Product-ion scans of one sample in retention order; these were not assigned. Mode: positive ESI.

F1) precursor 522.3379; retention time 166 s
87.0435,3
89.0591,51
131.0694,2
133.0850,52
134.0889,3
177.1112,22
178.1144,2
221.1369,7
265.1628,3
309.1902,3
353.2168,2
415.2526,2
459.2808,3
503.3058,100
504.3089,22
505.3109,5
520.3326,100
522.3372,5

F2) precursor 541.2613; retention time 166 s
133.0805,2
157.1063,2
164.0604,2
212.1346,2
231.9353,2
248.9139,2
251.0773,4
345.1385,2
360.1918,2
368.9288,2
449.0182,2
481.2525,6
507.4981,2
509.9991,2
531.7347,2
539.2037,6
539.2729,30
541.2607,100

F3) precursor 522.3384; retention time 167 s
87.0436,3
89.0592,50
131.0703,3
133.0847,54
134.0888,3
177.1115,21
221.1365,7
309.1910,2
415.2542,2
459.2776,3
503.3057,100
504.3096,19
505.3110,6
520.3323,98
522.3384,5

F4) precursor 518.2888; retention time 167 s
87.0434,3
89.0594,40
90.0615,2
103.0385,5
133.0851,45
177.1114,19
221.1368,5
265.1627,4
415.2569,3
503.2387,3
503.3060,100
504.3078,12

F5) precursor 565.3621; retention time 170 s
87.0441,2
89.0592,35
90.0623,2
131.0690,2
133.0853,42
134.0876,3
177.1113,18
221.1373,5
265.1638,4
309.1893,4
503.3046,2
547.3319,100
548.3354,28
549.3353,7
565.3616,42

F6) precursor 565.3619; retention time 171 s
87.0437,4
89.0592,38
131.0692,2
133.0849,42
134.0874,3
175.0954,2
177.1113,21
221.1368,6
265.1628,4
309.1905,3
353.2150,2
503.3076,2
547.3318,100
548.3355,24
549.3371,6
565.3610,43

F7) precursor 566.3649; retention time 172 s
87.0437,3
89.0591,36
131.0695,2
133.0849,34
134.0886,2
177.1103,16
221.1371,4
265.1639,3
309.1924,2
547.3322,67
548.3350,14
549.3387,4
564.3591,100
566.3644,6

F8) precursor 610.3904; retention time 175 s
87.0431,3
89.0590,27
131.0687,3
133.0851,31
177.1114,11
221.1366,2
591.3590,39
592.3620,11
593.3638,3
608.3846,100
610.3896,5

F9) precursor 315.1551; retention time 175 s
89.0579,5
133.0854,5
144.0759,6
145.0141,4
161.0646,3
163.0269,4
166.0872,5
174.0730,3
189.0418,6
196.0854,4
207.0542,6
233.0664,5
240.1189,3
251.0788,11
262.1301,4
293.1433,10
307.1717,3
315.1559,100

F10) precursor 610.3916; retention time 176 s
89.0591,20
133.0851,20
177.1106,8
221.1370,3
591.3595,41
592.3620,12
593.3660,3
608.3860,100
610.3899,6

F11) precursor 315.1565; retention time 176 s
89.0598,15
126.0409,5
133.0840,5
166.0899,5
177.1126,5
183.0794,4
188.1001,4
189.0419,8
207.0550,5
218.0976,4
240.1066,3
251.0763,8
271.1286,6
277.0938,10
293.1417,17
296.1768,4
296.6833,4
315.1568,100

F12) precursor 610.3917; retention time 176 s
87.0436,2
89.0592,19
133.0850,19
177.1113,10
221.1377,3
265.1629,2
591.3588,40
592.3627,13
593.3646,3
608.3852,100
610.3918,7

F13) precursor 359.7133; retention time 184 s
89.0591,100
133.0849,52
144.0746,24
163.0255,7
166.0911,16
177.1112,20
188.1010,16
210.1170,7
221.1378,17
227.1075,7
232.1298,5
251.0802,7
265.1649,7
277.0923,8
283.1761,8
337.1641,5
340.7068,6
351.2009,33

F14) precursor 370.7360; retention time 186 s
79.0556,5
89.0592,100
102.0700,7
111.0725,11
133.0837,47
144.0734,15
155.0988,17
177.1117,29
199.1225,28
221.1425,16
293.1728,6
319.1995,7
330.1641,6
337.1761,6
340.2144,6
358.0123,6
369.1418,6
369.1864,24

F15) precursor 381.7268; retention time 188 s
89.0588,100
102.0668,9
133.0857,53
155.0994,12
166.0896,50
177.1114,46
188.1020,27
199.1234,11
210.1172,29
218.0961,12
221.1384,24
232.1311,16
254.1404,11
283.1744,12
362.2190,12
362.7238,14
373.2120,22
373.7126,24

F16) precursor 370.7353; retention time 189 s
80.0521,16
89.0591,82
102.0679,15
103.0371,11
111.0742,15
120.0780,8
124.0806,25
131.0698,11
133.0848,100
155.0993,31
164.1023,9
177.1105,90
199.1252,40
221.1364,21
243.1483,8
265.1607,7
358.0035,7
362.2312,27

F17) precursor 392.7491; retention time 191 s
80.0543,7
89.0584,81
102.0660,7
103.0377,10
111.0731,9
124.0801,18
133.0845,100
146.0949,11
155.0990,20
166.0916,6
177.1105,62
199.1251,31
219.1193,7
221.1382,60
243.1507,10
340.2036,6
384.2379,17
384.7368,12

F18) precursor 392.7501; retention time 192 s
80.0521,12
89.0598,100
102.0683,14
103.0375,17
111.0714,10
124.0836,12
133.0841,80
142.0884,12
155.0976,20
177.1115,85
188.1004,24
199.1214,29
221.1375,27
235.1195,10
243.1469,20
265.1573,13
384.2294,10
391.1968,10

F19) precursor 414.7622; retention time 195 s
80.0536,14
89.0591,100
90.0616,9
102.0671,8
133.0856,97
146.0902,11
155.1037,7
177.1120,69
178.1120,13
199.1261,12
212.1321,8
213.0855,8
221.1439,11
243.1481,28
265.1648,8
369.6614,8
406.2539,9
413.2030,12

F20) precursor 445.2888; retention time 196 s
87.0476,10
89.0592,70
133.0856,100
155.0986,10
166.0886,15
177.1115,39
188.1096,10
199.1233,18
210.1134,16
221.1386,28
243.1550,32
254.1416,20
265.1588,13
276.1587,10
428.2574,56
428.7609,13
436.7759,36
437.2810,23

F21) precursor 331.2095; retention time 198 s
149.1313,2
187.0765,3
187.1126,2
189.9792,2
227.1985,3
236.0196,2
245.0543,3
248.9976,2
264.9157,2
267.9830,2
268.7996,3
287.0798,2
300.9128,2
324.1189,2
329.1304,2
329.1908,15
329.2342,3
331.2084,100

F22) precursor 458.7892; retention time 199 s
80.0537,11
89.0572,44
102.0668,28
124.0812,10
131.0676,14
133.0852,100
144.0786,10
175.0982,7
177.1122,23
199.1259,36
221.1361,46
232.1349,8
243.1406,11
309.1920,12
406.7435,12
450.2692,18
450.7767,10
457.2242,18

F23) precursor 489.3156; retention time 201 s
89.0591,74
124.0841,13
133.0853,100
177.1135,42
178.1145,20
188.1026,13
210.1127,17
221.1340,27
232.1258,20
243.1557,17
265.1617,27
276.1570,16
472.2919,38
472.7910,24
480.8031,59
481.3026,45
483.2829,29
489.3120,14

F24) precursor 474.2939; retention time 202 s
80.0568,13
89.0599,65
90.0567,11
102.0661,14
103.0369,15
124.0809,18
133.0847,100
177.1067,40
178.1132,12
193.0364,10
199.1232,29
221.1339,17
243.1497,11
404.7300,11
456.2666,12
465.7837,10
468.7542,11
472.2514,16

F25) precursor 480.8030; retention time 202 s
80.0568,11
87.0408,10
89.0588,70
111.0781,10
124.0791,12
133.0852,71
146.0951,9
159.1043,12
177.1129,100
178.1167,8
199.1252,23
221.1357,43
265.1652,12
306.0761,8
443.7560,9
472.2817,15
472.7766,13
480.8013,8

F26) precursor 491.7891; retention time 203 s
89.0588,93
133.0839,100
146.0942,19
155.0953,18
177.1083,34
188.0988,21
210.1192,32
221.1395,32
232.1321,33
243.1537,31
298.1730,17
473.2843,19
480.8054,58
481.3044,19
483.2816,40
483.7823,37
484.2909,23
489.3083,18

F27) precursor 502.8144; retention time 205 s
87.0417,11
89.0596,89
102.0667,22
103.0364,10
133.0852,100
155.0974,11
166.0925,22
177.1093,49
188.1126,9
199.1281,19
221.1353,41
239.1486,10
243.1520,37
265.1652,23
309.2017,9
494.8095,9
501.2549,19
502.8080,9

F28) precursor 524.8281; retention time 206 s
80.0577,11
89.0595,100
117.0883,10
133.0843,66
144.0747,11
175.1005,15
177.1110,33
203.0998,9
221.1383,42
230.1535,12
243.1483,16
252.1686,8
265.1632,12
345.0731,8
397.2411,9
461.1029,8
494.2921,10
523.2749,47

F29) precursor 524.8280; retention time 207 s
87.0431,32
89.0578,75
107.0712,9
133.0838,71
164.1032,9
177.1092,100
210.1114,9
221.1425,18
231.9326,12
243.1483,43
265.1706,17
353.2157,11
397.2447,10
415.2538,20
516.3098,12
516.8199,15
523.2689,18
524.8237,12

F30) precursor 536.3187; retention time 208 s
89.0574,77
131.0705,42
133.0854,100
144.0771,17
177.1108,71
185.0623,13
188.1029,15
199.0915,13
221.1350,39
222.1367,17
243.1516,18
353.2136,12
516.3153,20
524.8252,38
525.3336,16
527.3061,43
527.8145,16
533.3338,14

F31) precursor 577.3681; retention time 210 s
80.0542,12
89.0580,45
124.0792,19
133.0848,76
175.0993,19
177.1109,39
199.1255,13
210.1133,16
230.1444,14
254.1413,16
265.1609,13
295.6925,16
560.8498,13
568.8584,100
569.3637,39
569.8665,17
571.3317,35
577.3735,48

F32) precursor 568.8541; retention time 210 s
80.0531,11
89.0578,67
91.0741,8
133.0849,100
155.0979,9
177.1092,28
195.0642,9
199.1212,13
221.1448,35
243.1513,11
265.1636,13
276.1601,15
284.1664,9
295.6895,15
309.1963,13
482.9791,9
565.8138,13
568.8525,10

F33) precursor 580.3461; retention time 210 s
89.0598,94
131.0695,20
133.0845,100
144.0765,26
166.0871,30
177.1116,48
221.1346,22
232.1299,50
560.8482,23
568.8555,48
569.3588,36
569.8627,20
571.3319,49
571.8251,23
577.3586,41
577.8663,22
578.3768,19
580.3523,50

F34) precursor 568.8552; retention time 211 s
87.0464,8
89.0590,100
90.0628,16
124.0789,14
131.0668,11
133.0851,41
149.1349,12
177.1105,55
188.1040,12
199.1268,20
221.1405,34
232.1251,11
276.1586,14
338.1895,10
490.0200,8
560.8516,14
567.2923,31
568.8514,22

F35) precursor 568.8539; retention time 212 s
89.0597,38
131.0691,15
133.0841,100
144.0776,13
199.1224,11
221.1414,17
243.1486,13
252.1687,11
254.1356,12
265.1620,16
303.0604,13
321.2563,13
384.7682,11
450.1566,20
466.3416,15
555.2543,12
567.3029,19
568.8499,17

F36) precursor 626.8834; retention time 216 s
89.0603,74
117.0922,18
133.0841,100
155.1015,22
177.1111,48
199.1251,15
221.1430,21
239.1451,25
243.1487,27
265.1611,24
287.9395,14
452.1590,14
615.3553,16
619.8737,20
623.0273,47
623.8671,21
624.0289,85
624.3730,22

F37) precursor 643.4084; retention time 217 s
89.0611,88
117.0922,16
124.0787,12
133.0850,100
144.0777,41
146.0908,17
178.1173,16
209.0937,14
214.0884,13
232.1356,18
265.1607,24
623.5015,14
627.3986,16
634.3896,14
634.8910,89
635.3915,68
637.3865,16
643.4050,71

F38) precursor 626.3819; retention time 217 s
89.0586,24
107.0679,6
133.0841,9
221.1360,5
243.9417,7
246.9221,6
247.9321,5
270.9294,5
289.9435,7
290.9246,8
351.9622,6
393.9555,4
414.9775,6
476.9965,5
541.0119,5
622.0351,5
623.0326,100
624.0327,41

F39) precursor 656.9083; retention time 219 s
89.0580,26
117.0939,24
133.0849,100
177.1080,16
188.0977,12
199.1226,18
211.0811,15
259.0579,12
295.6937,14
309.1869,17
320.6652,14
326.7127,13
336.6756,14
371.2218,16
392.7564,15
399.0816,13
556.2122,12
655.3590,13

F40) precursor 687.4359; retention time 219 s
89.0589,43
133.0852,100
177.1114,21
275.1357,13
289.8734,10
444.1838,10
463.1591,19
474.2755,10
503.2994,10
539.0663,11
547.3369,15
568.3013,11
569.3093,14
657.4142,15
671.1605,11
678.9159,10
679.4270,57
687.4402,33

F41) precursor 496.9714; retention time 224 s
80.0541,27
89.0573,100
102.0675,15
103.0362,23
125.0836,14
133.0854,55
134.0858,19
144.0786,27
166.0899,22
177.1102,73
215.1292,19
221.1411,20
258.0474,15
265.1621,23
289.1981,15
315.1514,16
353.1783,15
414.3359,25

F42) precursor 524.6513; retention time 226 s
80.0546,22
89.0596,71
102.0664,49
117.0885,11
133.0846,100
146.0941,18
155.1051,27
164.1117,13
166.0920,19
177.1132,34
178.1217,11
188.0993,33
199.0925,20
199.1240,22
221.1373,36
256.1590,12
331.1930,11
511.6566,18

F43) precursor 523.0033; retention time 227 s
89.0581,24
90.0647,8
102.0670,16
133.0853,100
146.0946,8
155.0708,8
155.0936,9
177.1090,32
210.1191,13
221.1343,18
232.1233,13
254.1083,9
265.1635,10
283.1699,12
337.0018,8
479.2418,9
520.2172,8
520.2823,27

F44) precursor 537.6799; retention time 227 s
79.0459,14
89.0580,88
102.0660,25
131.0681,18
133.0857,100
146.0942,24
177.1112,98
178.1216,14
199.1258,42
215.1284,18
232.1297,22
254.1458,19
311.2090,18
321.8401,14
353.2167,15
361.6830,13
495.4057,14
533.9863,16

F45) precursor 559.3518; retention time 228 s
177.1061,14
197.2345,8
199.9039,7
215.1259,100
216.1283,9
221.1333,7
259.1492,18
315.1934,7
319.9684,7
347.2066,9
486.9267,8
523.3147,14
524.3073,10
540.6380,8
541.3212,23
555.2549,7
556.2444,8
557.6467,9

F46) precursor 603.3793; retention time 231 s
125.0944,6
131.0875,5
133.0823,17
215.1261,100
216.1315,10
243.1225,6
259.1528,18
260.1515,9
303.1848,12
344.2136,6
346.1891,5
391.2119,5
533.6400,5
554.9919,6
567.3361,18
585.3533,15
586.0079,6
603.3741,13

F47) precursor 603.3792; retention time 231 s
97.0997,7
133.0812,11
140.0756,6
215.1283,100
250.7955,7
259.1577,24
265.1424,6
279.8217,10
283.1182,8
303.1786,17
395.2334,8
437.2542,7
567.3208,6
568.3323,7
586.3444,12
601.3221,7
601.7040,8
603.3873,19

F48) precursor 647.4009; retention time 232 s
80.0547,6
89.0587,22
133.0867,19
197.1148,12
215.1270,100
233.0853,7
259.1489,8
303.1764,10
304.1883,8
310.8983,7
564.6882,7
571.6515,7
605.3743,6
611.3542,11
627.0705,7
629.3765,18
644.0224,7
647.3924,33

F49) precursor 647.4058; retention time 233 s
87.0393,5
133.0813,7
159.0826,6
159.0993,7
197.1133,6
215.1260,100
216.1322,15
217.1270,6
259.1535,12
261.1617,7
303.1825,19
304.1816,6
460.1536,5
611.3643,7
612.3716,5
629.3676,10
630.3699,8
647.4026,21

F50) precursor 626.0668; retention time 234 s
87.0416,7
102.0663,10
133.0842,12
215.1255,5
244.9205,5
245.9377,6
247.9332,7
269.9350,5
301.1558,5
331.9555,8
351.9582,6
477.9884,6
478.9980,10
540.0062,10
621.7114,6
622.0283,22
623.0330,100
624.0346,19

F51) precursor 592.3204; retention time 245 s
89.0609,21
102.0699,17
131.0698,13
133.0845,11
199.1277,15
210.0661,9
299.1406,22
313.1840,9
333.1834,13
393.2015,15
406.1992,9
464.2119,13
465.2306,17
466.2330,100
467.2287,20
489.2067,9
589.2957,23
592.3118,16

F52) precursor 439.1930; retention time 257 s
111.0785,6
157.1001,10
176.0320,8
208.1397,8
213.1497,7
227.1873,8
288.9323,7
349.0561,7
351.0407,10
359.2489,8
377.1568,11
379.1178,12
379.1662,28
419.2607,8
423.1943,8
437.1533,12
437.1836,19
439.1969,100

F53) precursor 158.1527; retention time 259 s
74.9296,6
99.0451,6
102.0921,13
115.0541,6
128.0617,5
137.0354,6
158.1532,100

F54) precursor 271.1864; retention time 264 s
77.0380,8
105.0424,10
138.0934,7
143.0805,6
147.1161,7
163.0270,6
186.9044,6
210.1336,13
216.1125,7
229.0970,5
229.9482,7
244.0522,9
244.9782,9
248.8954,7
251.0452,7
252.1513,7
254.2475,9
271.1859,100

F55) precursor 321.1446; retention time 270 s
130.0781,7
145.0089,9
203.0874,8
247.9780,11
302.2144,7
308.1968,12
311.1774,6
312.7190,11
318.6688,13
318.9918,9
321.1471,100

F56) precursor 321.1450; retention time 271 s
121.1020,11
123.0809,7
129.0145,9
137.0582,8
161.0157,7
213.0985,8
243.0089,10
247.1082,9
265.1462,11
298.1837,9
298.7290,5
304.8990,7
319.1857,7
321.1478,100

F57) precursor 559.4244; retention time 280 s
80.9490,13
117.0900,100
175.1334,28
282.9237,11
291.2148,33
297.0833,11
357.1380,13
400.3031,12
425.2982,12
467.1995,13
468.1829,13
517.0911,13
540.3643,17
541.3482,13
541.3945,80
542.3083,12
542.3956,26
559.4237,28

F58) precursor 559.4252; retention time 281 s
81.0710,14
99.0802,15
116.0926,22
117.0910,81
166.0934,26
175.1312,28
233.1791,56
304.0784,17
316.3698,18
367.2715,19
480.4285,14
503.2540,14
505.3441,19
541.3950,100
542.3954,55
543.4041,17
557.1450,17
559.4213,67

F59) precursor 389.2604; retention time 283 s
97.0644,18
109.0636,15
123.0779,7
147.1179,8
175.1089,6
199.1475,8
215.1433,6
227.1397,5
323.2356,46
324.2401,16
333.2180,10
351.2311,23
352.2345,10
369.2422,100
370.2447,39
371.2465,8
387.2518,66
389.2592,6

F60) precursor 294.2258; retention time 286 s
153.1313,6
171.1369,100
172.1408,29
173.1497,4
181.9795,6
198.9087,5
199.0093,3
215.1028,5
222.9449,3
235.1220,3
252.1202,3
265.1245,3
271.9426,5
277.1815,9
281.0097,6

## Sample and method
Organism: Homo sapiens
Instrument: maXis
Preparation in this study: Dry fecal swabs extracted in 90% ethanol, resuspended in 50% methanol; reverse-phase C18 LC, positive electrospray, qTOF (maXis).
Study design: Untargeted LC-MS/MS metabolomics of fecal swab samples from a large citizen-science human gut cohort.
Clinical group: unhealthy (not otherwise specified)
Extract: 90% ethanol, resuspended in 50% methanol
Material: feces
Data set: AmericanGut3K dataset
MassIVE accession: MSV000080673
